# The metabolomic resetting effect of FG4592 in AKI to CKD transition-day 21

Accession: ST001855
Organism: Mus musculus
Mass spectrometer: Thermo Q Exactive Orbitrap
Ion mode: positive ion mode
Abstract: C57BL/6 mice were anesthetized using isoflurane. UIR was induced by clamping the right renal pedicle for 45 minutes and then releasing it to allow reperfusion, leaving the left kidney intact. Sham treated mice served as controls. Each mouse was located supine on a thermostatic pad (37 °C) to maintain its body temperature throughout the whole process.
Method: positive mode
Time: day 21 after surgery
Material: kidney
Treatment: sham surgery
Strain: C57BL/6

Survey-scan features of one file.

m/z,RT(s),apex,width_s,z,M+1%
90.5,31,2.1e6,4,-,-
313.3,31,1.4e6,4,-,-
153.0,31,9.5e5,4,-,-
174.1,31,9.0e5,4,-,-
275.2,31,7.6e5,4,-,-
396.2,31,3.8e5,7,-,-
112.0,34,1.6e6,5,-,-
140.0,34,1.6e6,5,1,18
199.2,34,9.2e5,5,-,-
146.1,34,9.1e5,5,-,-
102.0,34,8.0e5,7,-,-
114.1,34,6.9e5,5,-,-
146.1,34,6.9e5,12,-,-
185.1,34,6.8e5,12,-,-
158.1,34,6.5e5,18,-,-
196.0,34,5.9e5,7,-,-
139.1,34,5.8e5,5,-,-
123.0,34,5.0e5,5,-,-
143.1,34,4.9e5,5,-,-
99.0,34,4.4e5,20,-,-
136.0,34,4.4e5,5,-,-
153.0,34,3.4e5,5,-,-
187.0,34,3.2e5,8,-,-
237.1,34,3.2e5,7,-,-
139.1,34,3.0e5,10,-,-
158.0,34,2.8e5,18,-,-
163.1,34,2.4e5,21,-,-
200.0,35,3.9e6,10,-,-
172.0,35,3.5e6,10,-,-
151.1,35,3.5e6,4,-,-
113.0,35,3.5e6,27,-,-
111.0,35,2.0e6,8,-,-
171.1,35,1.9e6,4,-,-
101.1,35,1.9e6,7,-,-
90.1,35,1.9e6,25,1,6
131.0,35,1.1e6,38,-,-
138.1,35,8.4e5,7,-,-
99.0,35,7.7e5,39,-,-
158.1,35,6.3e5,11,-,-
228.0,35,4.7e5,12,-,-
